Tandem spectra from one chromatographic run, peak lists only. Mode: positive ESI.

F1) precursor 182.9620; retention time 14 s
68.9824,13; 86.9926,19; 98.9775,22; 105.0032,32; 116.9881,114; 134.9987,905; 144.9830,89; 153.0093,542; 162.9936,1000; 172.9778,136; 181.0041,17

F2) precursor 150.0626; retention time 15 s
68.9825,47; 82.0139,80; 86.9927,85; 100.0243,548; 105.0032,322; 105.9630,68; 106.0366,138; 110.0085,94; 118.0347,179; 123.0137,76; 128.0191,1000; 145.0348,51; 146.0296,201; 150.0630,200

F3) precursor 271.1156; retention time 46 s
70.0654,118; 81.9827,55; 103.0288,57; 119.8745,64; 156.0767,54; 175.0996,58; 187.1660,56; 205.1414,57; 253.1490,63; 271.1149,1000

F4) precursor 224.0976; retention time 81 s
81.1151,54; 100.0761,58; 121.0643,82; 164.0692,68; 164.1066,64; 165.0543,130; 178.1118,61; 180.1009,66; 206.0913,113; 224.0979,1000

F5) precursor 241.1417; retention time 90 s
59.0608,52; 70.0654,220; 123.0670,65; 241.1387,1000

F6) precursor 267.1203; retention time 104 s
189.1022,122; 197.0123,57; 267.1183,1000

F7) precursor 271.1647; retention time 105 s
51.9916,57; 79.9988,66; 84.9527,59; 86.0603,65; 91.8634,59; 101.0597,69; 137.1524,72; 214.1322,64; 241.1595,68; 271.1666,1000

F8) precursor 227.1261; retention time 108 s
70.0654,56; 83.0493,191; 84.0809,50; 86.0966,148; 125.0961,179; 159.1026,70; 185.1275,89; 227.1248,1000

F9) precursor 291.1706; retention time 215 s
81.0701,76; 95.0855,76; 107.0857,69; 109.0649,83; 123.0802,70; 145.1011,69; 163.1116,95; 192.0657,98; 205.1224,86; 218.0815,117; 231.1487,72; 273.1486,89; 273.1834,106; 291.1678,1000

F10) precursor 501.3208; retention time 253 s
95.0855,402; 107.0856,345; 119.0854,386; 121.1012,285; 133.1010,325; 145.1010,334; 159.1171,275; 161.1328,273; 173.1323,278; 419.2946,323; 437.3044,361; 465.3012,311; 483.3142,453; 501.3253,1000

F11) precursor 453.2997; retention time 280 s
95.0856,999; 107.0854,929; 109.1012,761; 119.0854,866; 121.1012,892; 133.1010,1000; 145.1011,821; 147.1168,754; 157.1012,717; 159.1168,988; 171.1168,774; 173.1322,999; 187.1481,712; 407.2943,772

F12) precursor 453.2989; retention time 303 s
95.0855,1000; 107.0854,878; 109.1011,734; 119.0854,946; 121.1011,892; 133.1011,768; 145.1013,680; 147.1167,684; 159.1168,763; 161.1325,688; 173.1324,895; 185.1324,647; 187.1479,786; 435.2809,661

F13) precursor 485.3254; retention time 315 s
95.0854,729; 107.0854,719; 109.1011,725; 119.0854,753; 121.1009,646; 133.1011,690; 145.1011,637; 159.1168,679; 187.1478,743; 197.1154,1000; 198.1185,597; 421.3096,600; 439.3214,609; 485.3196,835

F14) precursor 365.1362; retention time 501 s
57.0702,25; 69.0699,33; 81.0701,49; 83.0855,35; 95.0854,53; 109.1011,24; 121.1010,27; 123.1168,31; 126.8348,22; 135.1169,27; 137.1312,22; 235.1686,34; 243.1001,23; 365.1357,1000

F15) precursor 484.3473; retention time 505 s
52.9328,24; 81.0696,40; 95.0587,26; 109.1010,30; 149.0595,87; 399.1164,30; 484.3474,1000

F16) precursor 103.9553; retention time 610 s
60.0812,91; 62.9294,1000; 67.0405,37

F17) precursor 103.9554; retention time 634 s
60.0812,122; 62.9295,1000; 72.0385,63

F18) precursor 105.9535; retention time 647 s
55.2012,44; 62.9567,54; 64.9276,1000; 69.9059,49; 91.2361,52

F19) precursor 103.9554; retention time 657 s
53.4139,19; 60.0813,28; 62.9294,1000; 63.7431,20

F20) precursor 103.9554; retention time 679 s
60.0813,53; 62.9295,1000; 68.0476,20

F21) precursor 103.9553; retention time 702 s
60.0812,64; 62.9294,1000

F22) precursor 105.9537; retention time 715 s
60.9868,50; 64.9276,815; 65.0264,12; 78.9972,140; 96.0524,16; 97.0076,1000; 99.0031,90; 100.9990,14; 105.9541,11

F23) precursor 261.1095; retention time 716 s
90.9766,157; 241.1875,36; 261.1091,1000

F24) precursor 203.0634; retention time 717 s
70.9421,128; 111.9683,890; 117.0741,39; 129.9787,490; 152.9950,91; 203.0635,1000

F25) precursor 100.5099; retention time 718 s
57.9352,339; 58.9331,17; 58.9431,121; 59.0608,66; 59.9306,1000; 72.9373,295; 74.9355,22; 75.9455,154; 88.0042,19; 89.0019,228; 90.9477,188; 93.9559,135; 98.0072,127; 98.9612,27

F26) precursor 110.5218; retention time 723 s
68.9429,11; 72.9373,63; 77.9988,161; 87.0040,1000; 88.0041,117; 90.9475,52; 96.0092,55; 97.0094,40; 108.9581,21

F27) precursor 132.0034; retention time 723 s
62.9294,335; 72.9373,1000; 88.0042,367; 89.0019,161; 90.9032,328; 90.9476,616; 97.0094,208; 98.0071,104; 99.0032,242; 108.9582,168; 113.9636,621; 115.9639,68; 121.9660,292; 122.0191,464

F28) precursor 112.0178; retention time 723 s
70.9420,1000; 71.9295,29; 71.9404,31; 72.9373,12; 88.0043,18; 88.9523,584; 89.0019,175; 98.0072,110; 106.9628,146

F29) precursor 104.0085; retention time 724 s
58.0655,22; 60.9868,59; 62.9294,511; 78.9972,164; 95.0490,10; 97.0076,1000; 99.0032,75

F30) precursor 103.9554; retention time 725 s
58.0656,24; 60.9868,48; 62.9294,410; 78.9972,140; 97.0076,1000; 99.0032,71

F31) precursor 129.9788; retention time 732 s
70.9420,146; 71.9295,75; 77.9990,82; 87.0040,1000; 88.9525,225; 89.9398,53; 96.0093,120; 97.0075,265; 106.9627,56; 107.9504,102; 111.9682,99; 113.9636,259; 120.0236,73; 125.9609,141

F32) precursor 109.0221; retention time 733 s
51.9404,36; 67.0545,18; 67.9352,1000; 68.9353,38; 68.9430,64; 72.9373,79; 77.0011,13; 77.9990,26; 85.9455,45; 86.0064,159; 87.0040,247; 90.9476,55; 96.0091,33; 103.9557,30

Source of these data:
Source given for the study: environmental samples
Instrument: Q Exactive
Method: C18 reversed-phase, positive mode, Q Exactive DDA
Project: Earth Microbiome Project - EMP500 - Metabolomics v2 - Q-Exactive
